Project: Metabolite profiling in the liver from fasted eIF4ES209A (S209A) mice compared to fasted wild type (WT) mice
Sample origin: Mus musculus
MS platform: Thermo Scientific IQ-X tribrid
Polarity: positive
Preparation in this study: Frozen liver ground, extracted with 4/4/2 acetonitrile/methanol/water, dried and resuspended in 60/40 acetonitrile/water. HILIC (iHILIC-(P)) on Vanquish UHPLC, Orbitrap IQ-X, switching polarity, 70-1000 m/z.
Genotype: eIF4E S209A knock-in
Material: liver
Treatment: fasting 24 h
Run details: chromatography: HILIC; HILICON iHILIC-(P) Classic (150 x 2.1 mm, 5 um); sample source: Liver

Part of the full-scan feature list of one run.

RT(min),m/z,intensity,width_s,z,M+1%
12.31,835.523,4.3e4,47,-,-
12.31,755.758,3.1e4,14,-,-
12.31,810.702,3.0e4,10,-,-
12.34,121.966,1.4e5,93,-,-
12.34,881.718,1.0e5,20,-,-
12.34,881.996,6.1e4,14,-,-
12.34,793.397,5.1e4,20,-,-
12.34,125.038,3.1e4,90,-,-
12.37,226.180,3.5e5,87,-,-
12.37,933.466,7.4e4,32,-,-
12.37,793.346,4.6e4,24,-,-
12.37,120.106,3.2e4,19,-,-
12.37,105.954,3.2e4,50,-,-
12.39,835.207,1.0e5,31,-,-
12.39,103.956,6.8e4,134,-,-
12.39,835.470,6.7e4,25,-,-
12.39,870.604,4.9e4,17,-,-
12.39,933.700,4.1e4,11,-,-
12.39,934.640,4.1e4,13,-,-
12.39,993.055,3.4e4,24,-,-
12.39,755.903,3.0e4,17,-,-
12.42,881.551,1.0e5,22,-,-
12.42,139.018,4.5e4,90,-,-
12.42,325.213,3.4e4,43,-,-
12.44,835.154,1.2e5,25,-,-
12.44,835.260,1.1e5,19,-,-
12.44,835.101,1.0e5,8,-,-
12.44,793.497,9.6e4,13,-,-
12.44,933.583,8.5e4,16,-,-
12.44,793.597,8.5e4,16,-,-
12.44,835.313,8.2e4,28,-,-
12.44,142.948,7.4e4,28,-,-
12.44,227.184,5.4e4,79,-,-
12.44,881.884,5.3e4,20,-,-
12.44,330.074,5.2e4,30,-,-
12.44,120.104,4.1e4,39,-,-
12.44,755.807,4.1e4,25,-,-
12.44,82.014,3.0e4,79,-,-
12.47,123.040,1.9e5,91,1,11
12.47,881.440,6.3e4,30,3,128
12.47,405.200,5.3e4,28,-,-
12.47,991.869,4.8e4,25,-,-
12.50,835.365,1.2e5,20,-,-
12.50,189.135,1.1e5,13,-,-
12.50,933.348,1.0e5,22,-,-
12.50,793.447,8.3e4,28,-,-
12.50,991.682,7.4e4,17,-,-
12.50,839.476,5.8e4,9,-,-
12.50,940.092,4.8e4,20,-,-
12.50,934.814,3.9e4,8,-,-
12.52,793.697,6.3e4,28,-,-
12.55,839.371,7.8e4,14,-,-
12.55,355.156,7.1e4,19,-,-
12.55,933.230,6.9e4,6,-,-
12.55,810.495,5.6e4,27,-,-
12.55,810.634,4.7e4,9,-,-
12.55,933.171,4.5e4,30,-,-
12.55,252.049,4.4e4,51,-,-
12.55,144.928,4.2e4,24,-,-
12.55,421.174,3.1e4,25,-,-
12.58,250.051,4.7e5,52,-,-
12.58,146.165,1.3e5,19,-,-
12.58,128.954,7.8e4,27,-,-
12.58,933.642,4.7e4,14,-,-
12.58,445.166,4.2e4,24,-,-
12.58,218.187,4.0e4,20,-,-
12.58,991.429,4.0e4,25,2,121
12.58,164.930,3.2e4,27,-,-
12.58,979.053,3.0e4,17,-,-
12.58,979.221,2.9e4,14,-,-
12.60,333.169,6.2e4,17,-,-
12.60,933.289,5.6e4,27,-,-
12.60,793.747,3.9e4,11,-,-
12.60,130.159,3.0e4,87,-,-
12.63,370.247,3.2e4,83,-,-
12.65,714.895,3.0e4,32,-,-
12.68,247.094,8.2e4,79,-,-
12.68,114.091,5.2e4,85,-,-
12.68,224.128,4.3e4,82,-,-
12.68,991.556,4.2e4,35,-,-
12.68,120.104,3.4e4,11,-,-
12.71,252.163,1.6e5,13,2,29
12.71,400.245,7.9e4,79,1,26
12.71,300.844,4.8e4,19,-,-
12.71,991.807,4.7e4,31,-,-
12.71,810.702,3.3e4,14,-,-
12.73,262.888,4.0e5,14,-,-
12.73,274.960,1.4e5,11,-,-
12.73,365.208,9.0e4,79,-,-
12.73,130.050,8.7e4,76,-,-
12.73,278.863,7.3e4,14,-,-
12.73,519.814,6.5e4,9,-,-
12.73,279.915,6.0e4,13,-,-
12.73,259.937,5.5e4,11,-,-
12.73,303.903,5.5e4,13,-,-
12.73,524.770,5.0e4,11,-,-
12.73,754.758,4.4e4,6,-,-
12.73,991.745,4.1e4,11,-,-
12.73,193.134,3.4e4,76,-,-
12.76,514.859,1.0e5,9,-,-
12.76,288.254,6.3e4,39,-,-
12.76,497.833,5.5e4,8,-,-
12.76,502.788,4.3e4,9,-,-
12.76,940.052,4.2e4,19,-,-
12.76,319.880,3.6e4,11,-,-
12.76,170.118,3.3e4,79,-,-
12.76,116.082,3.2e4,27,-,-
12.79,146.081,7.9e4,85,-,-
12.79,163.133,6.2e4,85,-,-
12.81,147.077,2.0e5,79,-,-
12.81,284.871,1.5e5,19,-,-
12.81,310.202,1.1e5,79,-,-
12.81,306.853,5.0e4,22,-,-
12.81,870.569,4.9e4,8,-,-
12.81,810.565,3.2e4,11,-,-
12.81,979.010,3.0e4,6,-,-
12.84,839.442,5.9e4,9,-,-
12.84,758.366,3.6e4,19,-,-
12.86,212.086,4.5e4,27,-,-
12.94,779.702,3.8e4,10,-,-
13.00,810.735,4.9e4,13,-,-
13.00,903.936,4.2e4,17,-,-
13.05,212.105,7.0e4,30,-,-
13.05,810.460,4.3e4,6,-,-
13.05,870.494,3.4e4,24,-,-
13.08,239.139,1.9e5,76,-,-
13.08,208.170,1.7e5,95,-,-
13.08,279.094,6.7e4,83,-,-
13.08,142.948,5.9e4,39,-,-
13.08,158.154,5.9e4,96,-,-
13.08,228.196,5.2e4,69,-,-
13.08,235.081,4.8e4,39,-,-
13.08,372.320,4.8e4,80,-,-
13.08,903.818,3.9e4,16,-,-
13.08,783.444,3.3e4,14,-,-
13.08,100.039,3.2e4,82,-,-
13.08,940.212,3.1e4,14,-,-
13.08,244.191,3.0e4,79,-,-
13.08,236.073,3.0e4,38,-,-
13.10,97.040,5.3e4,82,-,-
13.10,870.531,5.1e4,39,-,-
13.10,903.973,4.7e4,17,-,-
13.15,114.055,3.5e4,87,-,-
13.18,74.096,3.2e5,84,-,-
13.18,337.900,2.4e5,11,-,-
13.18,112.051,1.3e5,79,-,-
13.18,97.991,1.1e5,90,-,-
13.18,99.055,1.1e5,82,-,-
13.18,149.023,9.6e4,79,-,-
13.18,257.150,7.2e4,79,-,-
13.18,313.176,5.6e4,80,-,-
13.18,342.855,5.5e4,11,-,-
13.18,100.024,5.0e4,85,-,-
13.18,835.156,4.1e4,13,-,-
13.18,145.134,3.9e4,82,-,-
13.18,364.837,3.5e4,9,-,-
13.18,87.055,3.2e4,76,-,-
13.21,172.153,9.3e4,87,-,-
13.21,839.333,5.6e4,22,-,-
13.21,783.544,5.0e4,9,-,-
13.21,105.066,4.0e4,36,-,-
13.21,714.727,3.8e4,11,-,-
13.21,168.066,3.6e4,83,-,-
13.21,940.132,3.5e4,14,-,-
13.23,839.512,6.2e4,9,-,-
13.23,308.186,3.4e4,82,-,-
13.23,209.165,3.1e4,43,-,-
13.26,169.134,1.5e5,85,-,-
13.26,870.605,4.1e4,20,-,-
13.26,405.200,4.1e4,43,-,-
13.26,979.052,3.4e4,17,-,-
13.29,371.316,2.0e5,82,-,-
13.29,212.165,1.4e5,82,-,-
13.29,241.155,8.1e4,74,-,-
13.29,226.144,7.7e4,82,-,-
13.29,810.599,6.7e4,14,-,-
13.29,127.050,6.5e4,76,-,-
13.29,333.169,5.7e4,30,-,-
13.29,123.085,4.5e4,77,-,-
13.29,110.060,3.6e4,82,-,-
13.29,783.646,3.1e4,11,-,-
13.31,383.219,8.2e4,79,-,-
13.31,166.086,6.3e4,80,-,-
13.31,228.232,5.1e4,83,-,-
13.31,203.223,3.4e4,24,-,-
13.31,332.186,3.2e4,79,-,-
13.34,279.159,7.4e4,80,-,-
13.34,839.476,4.4e4,13,-,-
13.34,903.895,3.9e4,19,-,-
13.34,232.041,3.5e4,14,-,-
13.34,810.495,3.3e4,13,-,-
13.34,180.904,3.3e4,22,-,-
13.34,146.093,3.1e4,82,-,-
13.34,194.102,2.9e4,72,-,-
13.36,870.679,7.3e4,13,-,-
13.36,113.071,6.2e4,83,-,-
13.36,421.174,5.7e4,19,-,-
13.36,881.607,5.0e4,24,-,-
13.36,98.071,4.7e4,68,-,-
13.36,200.128,4.4e4,80,-,-
13.36,240.143,3.0e4,77,-,-
13.39,95.060,3.8e5,76,1,7
13.39,146.165,2.2e5,28,1,8
13.39,250.119,1.5e5,82,-,-
13.39,125.071,1.2e5,90,-,-
13.39,127.073,7.2e4,71,-,-
13.39,198.209,6.9e4,28,-,-
13.39,126.055,6.3e4,84,-,-
13.39,109.076,4.8e4,84,-,-
13.39,164.930,4.5e4,36,-,-
13.39,200.184,4.3e4,85,-,-
13.39,128.082,3.9e4,52,-,-
13.39,309.218,3.2e4,82,-,-
13.39,123.058,3.0e4,31,-,-
13.42,252.144,1.7e5,80,1,10
13.42,96.044,6.6e4,82,-,-
13.42,186.912,3.8e4,14,-,-
13.42,202.922,3.4e4,20,-,-
13.42,714.560,3.1e4,36,-,-
13.42,159.113,3.1e4,83,-,-
13.42,106.086,3.1e4,82,-,-
13.44,235.913,5.6e4,85,-,-
13.44,138.066,3.7e4,93,-,-
13.47,202.180,1.6e5,87,1,12
13.47,234.918,1.4e5,11,-,-
13.47,295.999,1.4e5,9,-,-
13.47,168.946,1.2e5,11,-,-
13.47,274.911,9.7e4,9,-,-
13.47,297.997,5.4e4,9,-,-
13.47,340.883,4.2e4,8,-,-
13.47,714.644,3.0e4,24,-,-
13.49,356.857,4.7e4,9,-,-
13.49,190.876,4.3e4,6,-,-
13.49,396.849,3.5e4,8,-,-
13.52,290.885,1.0e5,13,-,-
13.52,124.904,3.9e4,9,-,-
13.52,160.181,3.9e4,28,-,-
13.55,233.915,5.6e4,93,-,-
13.57,140.878,4.1e4,6,-,-
13.68,232.842,3.7e5,13,-,-
13.68,354.781,3.0e5,13,-,-
13.68,314.788,2.6e5,11,-,-
13.68,356.779,1.1e5,13,-,-
13.68,234.840,1.0e5,13,-,-
13.68,316.786,9.3e4,13,-,-
13.68,180.872,7.8e4,14,-,-
13.68,398.771,7.6e4,13,-,-
13.68,276.832,7.4e4,13,-,-
13.68,436.727,6.9e4,13,-,-
13.68,370.755,5.7e4,11,-,-
13.68,498.727,3.3e4,11,-,-
13.68,560.663,3.1e4,11,-,-
13.68,438.725,3.0e4,11,-,-
13.71,420.753,1.9e5,11,-,-
13.71,542.691,1.1e5,11,-,-
13.71,476.719,7.4e4,13,-,-
13.71,422.751,7.0e4,11,-,-
13.71,160.910,6.4e4,16,-,-
13.71,482.753,6.1e4,11,-,-
13.71,558.665,5.6e4,11,-,-
13.71,520.709,5.2e4,11,-,-
13.71,544.689,5.0e4,13,-,-
13.71,384.795,4.3e4,13,-,-
13.71,144.920,4.3e4,13,-,-
13.71,94.933,4.0e4,16,-,-
13.71,478.717,3.8e4,11,-,-
13.71,664.629,3.4e4,11,-,-
13.71,302.810,3.4e4,13,-,-
13.71,642.647,3.2e4,11,-,-
13.71,606.754,3.1e4,11,-,-
13.71,544.753,3.0e4,13,-,-
13.73,388.805,3.6e5,11,1,4
13.73,404.779,3.4e5,13,1,3
13.73,444.771,2.2e5,11,-,-
13.73,526.717,1.8e5,11,-,-
13.73,382.797,1.6e5,13,-,-
13.73,460.745,1.5e5,13,-,-
13.73,510.743,1.4e5,11,-,-
13.73,80.954,1.3e5,17,-,-
13.73,366.823,1.1e5,13,-,-
13.73,466.779,8.2e4,13,-,-
13.73,504.735,7.2e4,13,-,-
13.73,566.709,7.1e4,11,-,-
13.73,260.858,7.1e4,14,-,-
13.73,144.934,6.1e4,14,-,-
13.73,446.770,6.0e4,13,-,-
13.73,528.715,5.8e4,9,-,-
13.73,462.744,5.7e4,13,-,-
13.73,144.921,5.4e4,13,-,-
13.73,450.805,5.3e4,13,-,-
13.73,648.655,4.7e4,11,-,-
13.73,582.683,4.6e4,11,-,-
13.73,138.920,4.5e4,14,-,-
13.73,512.741,4.2e4,11,-,-
13.73,632.681,4.1e4,11,-,-
13.73,626.673,4.1e4,11,-,-
13.73,176.867,3.6e4,14,-,-
13.73,400.769,3.5e4,11,-,-
13.73,344.841,3.4e4,13,-,-
13.73,472.787,3.3e4,11,-,-
13.73,360.815,3.1e4,13,-,-
13.73,628.736,3.0e4,13,-,-
13.76,290.885,3.0e5,11,-,-
13.76,372.831,2.1e5,11,-,-
13.76,428.797,1.7e5,13,-,-
13.76,240.887,1.5e5,14,-,-
13.76,224.913,1.3e5,13,-,-
13.76,234.918,1.3e5,11,-,-
13.76,412.824,8.2e4,13,-,-
13.76,494.769,7.9e4,13,-,-
13.76,160.894,7.2e4,14,-,-
13.76,350.849,6.7e4,13,-,-
13.76,356.857,6.5e4,11,-,-
13.76,550.735,5.4e4,11,-,-
13.76,488.761,5.0e4,11,-,-
13.76,162.906,4.8e4,16,-,-
13.76,164.898,4.6e4,16,-,-
13.76,274.911,4.4e4,11,-,-
13.76,534.762,3.7e4,9,-,-
13.76,430.796,3.7e4,11,-,-
13.76,256.861,3.6e4,14,-,-
13.76,616.708,3.2e4,11,-,-
13.76,478.795,3.2e4,11,-,-
13.76,610.699,3.0e4,11,-,-
13.78,168.946,2.7e5,13,-,-
13.78,160.908,6.9e4,16,-,-
13.78,144.935,4.8e4,11,-,-
14.03,421.174,7.1e4,82,-,-
14.03,102.091,6.1e4,103,-,-
14.03,103.956,5.6e4,167,-,-
14.03,92.037,4.0e4,115,-,-
14.05,102.128,7.2e4,247,-,-
14.05,117.066,4.3e4,245,-,-
14.05,179.064,3.4e4,243,-,-
14.08,81.045,1.1e5,239,-,-
14.08,101.071,1.0e5,248,-,-
14.10,230.140,1.0e5,240,-,-
14.10,209.165,3.1e4,223,-,-
14.13,165.114,1.4e5,250,-,-
14.13,827.019,4.5e4,13,-,-
14.16,72.081,1.1e5,174,-,-
14.16,100.076,6.1e4,245,-,-
14.16,86.096,4.2e4,243,-,-
14.18,115.123,3.0e4,42,-,-
14.18,714.560,2.9e4,13,-,-
14.23,185.627,5.5e4,107,-,-
14.26,114.066,1.9e5,245,-,-
14.26,207.124,1.1e5,225,-,-
14.26,116.071,1.1e5,243,-,-
14.26,172.153,8.2e4,248,-,-
14.26,109.076,5.4e4,245,-,-
14.26,200.184,4.6e4,245,-,-
14.26,156.150,4.1e4,33,-,-
14.26,332.186,3.5e4,242,-,-
14.26,141.139,3.0e4,33,-,-
14.29,89.107,1.5e5,35,-,-
14.29,250.119,1.4e5,245,-,-
14.31,979.095,5.8e4,9,-,-
14.34,84.081,9.0e4,66,-,-
14.34,129.139,3.1e4,159,-,-
14.37,160.097,8.0e4,247,-,-
14.37,146.081,7.8e4,245,-,-
14.37,88.112,7.3e4,247,-,-
14.37,212.086,4.0e4,11,-,-
14.37,839.442,3.6e4,14,-,-
14.37,180.904,3.5e4,88,-,-
14.39,121.966,1.0e5,237,-,-
14.39,198.209,6.6e4,153,-,-
14.50,123.964,5.1e4,222,-,-
14.52,110.071,4.1e4,236,-,-
14.52,312.193,3.3e4,207,-,-
14.55,146.165,3.3e5,226,1,9
14.55,88.076,2.1e5,47,-,-
14.55,147.077,9.0e4,225,-,-
14.55,160.181,5.2e4,245,-,-
14.55,839.402,3.9e4,17,-,-
14.55,308.186,3.9e4,242,-,-
14.57,112.087,3.0e5,247,-,-
14.57,100.112,1.2e5,245,-,-
14.60,252.049,7.1e4,242,-,-
14.60,235.913,4.6e4,143,-,-
14.60,110.060,4.4e4,243,-,-
14.60,212.207,4.1e4,68,-,-
14.60,137.046,3.4e4,236,-,-
14.60,113.107,2.9e4,245,-,-
14.63,257.933,4.3e4,124,-,-
14.65,233.915,4.4e4,164,-,-
14.68,125.071,1.3e5,245,-,-
14.70,137.065,4.5e4,243,-,-
14.76,252.144,1.8e5,245,-,-
14.76,271.144,1.1e5,19,-,-
14.76,248.170,8.7e4,223,-,-
14.76,279.094,7.2e4,243,-,-
14.81,212.105,7.2e4,13,-,-
14.81,164.930,3.8e4,217,-,-
14.84,96.044,7.5e4,245,-,-
14.84,158.097,5.6e4,247,-,-
14.84,251.055,5.5e4,243,-,-
14.86,156.077,6.4e4,225,-,-
14.89,198.124,9.5e4,242,-,-
